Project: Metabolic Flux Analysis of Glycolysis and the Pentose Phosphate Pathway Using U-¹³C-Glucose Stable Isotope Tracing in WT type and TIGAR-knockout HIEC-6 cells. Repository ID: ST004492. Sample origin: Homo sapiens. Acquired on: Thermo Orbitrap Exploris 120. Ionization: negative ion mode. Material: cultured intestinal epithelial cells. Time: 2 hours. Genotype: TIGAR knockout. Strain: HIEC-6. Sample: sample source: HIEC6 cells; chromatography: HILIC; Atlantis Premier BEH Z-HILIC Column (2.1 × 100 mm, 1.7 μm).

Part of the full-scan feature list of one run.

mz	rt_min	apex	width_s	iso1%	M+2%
168.9893	5.19	2.7e5	5	-	-
346.0558	5.19	4.5e5	3	12	-
192.9114	5.21	7.9e5	2	-	-
168.9893	5.21	2.8e5	2	-	-
158.9391	5.21	1.1e6	6	-	-
306.0766	5.22	1.1e6	3	11	5
78.9590	5.22	5.3e5	8	-	-
328.0585	5.22	2.0e5	4	12	-
236.9712	5.22	1.3e6	34	-	-
158.9391	5.22	1.2e6	2	-	-
191.9839	5.22	7.0e5	11	-	-
161.0455	5.22	3.1e5	3	-	-
664.1176	5.23	3.8e5	3	23	7
192.9114	5.23	7.8e5	2	-	-
137.8919	5.24	1.8e5	13	-	-
190.9860	5.25	2.4e5	3	-	-
211.9292	5.25	2.3e5	13	-	-
114.9341	5.26	6.0e5	3	-	-
270.0030	5.26	1.9e5	29	-	-
118.9269	5.26	3.8e5	10	-	-
236.9713	5.27	1.3e6	4	-	-
192.9114	5.27	7.8e5	3	-	-
562.0358	5.29	6.2e5	2	18	-
644.0392	5.29	2.5e5	2	23	-
744.1055	5.29	2.4e5	2	25	-
719.0195	5.29	2.0e5	2	35	-
192.9114	5.29	6.9e5	1	-	-
667.1188	5.29	5.2e5	3	21	-
684.0839	5.29	4.5e5	2	27	-
158.9391	5.30	1.8e6	5	-	-
545.0707	5.30	1.4e6	3	11	-
99.9257	5.30	5.2e5	3	-	-
100.9334	5.30	4.8e5	1	-	-
168.0277	5.30	3.8e5	1	-	-
130.0417	5.30	3.3e5	1	-	-
238.9402	5.30	1.7e5	2	-	-
318.0766	5.31	7.9e5	4	-	-
103.0594	5.31	7.5e5	1	-	-
167.9664	5.31	4.7e5	1	-	-
250.0309	5.31	3.6e5	1	-	-
166.9598	5.31	3.1e5	1	-	-
170.0341	5.31	2.1e5	2	-	-
102.9492	5.31	1.5e6	1	-	-
181.9762	5.31	1.0e6	1	-	-
98.0247	5.31	1.0e6	1	-	-
135.8948	5.31	6.0e5	24	-	-
418.0018	5.31	3.7e5	2	-	-
159.9392	5.31	3.3e5	6	-	-
168.9893	5.31	2.9e5	3	-	-
331.0239	5.31	2.6e5	2	-	-
866.0730	5.31	2.0e5	2	-	-
831.1372	5.31	6.6e5	2	31	-
853.1190	5.31	4.6e5	2	21	18
809.1553	5.31	1.8e5	2	-	-
231.0986	5.32	1.8e6	2	9	-
104.0627	5.32	9.4e5	1	-	-
132.0484	5.32	5.4e5	2	-	-
248.9779	5.32	2.7e5	3	-	-
530.0867	5.32	2.7e5	3	-	-
308.0987	5.32	2.2e5	2	-	-
166.9603	5.32	1.5e6	2	8	16
246.9712	5.32	1.5e6	3	-	-
262.9846	5.32	1.2e6	3	-	-
193.0264	5.32	9.1e5	2	-	-
225.9813	5.32	7.0e5	2	-	-
147.0430	5.32	5.8e5	2	-	-
137.9653	5.32	5.6e5	3	14	-
187.9841	5.32	5.6e5	3	-	-
114.9493	5.32	5.1e5	6	-	-
540.0360	5.32	5.0e5	2	-	-
361.0516	5.32	4.9e5	3	-	-
244.9740	5.32	4.9e5	3	-	-
132.9235	5.32	4.4e5	3	-	-
198.9578	5.32	4.3e5	2	-	-
373.0078	5.32	4.2e5	2	-	-
140.9811	5.32	4.1e5	3	-	-
121.9704	5.32	4.1e5	2	-	-
112.0122	5.32	2.8e5	2	-	-
203.9880	5.32	2.8e5	3	-	-
542.0307	5.32	2.7e5	3	-	-
134.0472	5.32	2.7e5	5	-	-
353.0370	5.32	2.6e5	2	-	-
133.0521	5.32	2.6e5	2	-	-
578.9009	5.32	2.4e5	16	-	-
249.9846	5.32	2.3e5	3	-	-
216.9607	5.32	2.2e5	2	-	-
341.0763	5.32	2.2e5	2	-	-
263.9934	5.32	2.2e5	3	-	-
106.0695	5.32	1.8e5	2	-	-
192.0231	5.32	1.8e5	3	-	-
404.5588	5.32	1.8e5	3	-	-
147.0522	5.32	1.8e5	2	-	-
331.0551	5.32	1.7e5	2	-	-
187.9814	5.32	1.6e5	3	-	-
215.9606	5.33	1.7e6	3	9	23
243.9764	5.33	1.4e6	3	10	18
371.9983	5.33	1.2e6	3	-	-
201.0710	5.33	1.1e6	3	-	-
371.0006	5.33	9.3e5	3	14	49
352.0232	5.33	7.0e5	2	19	28
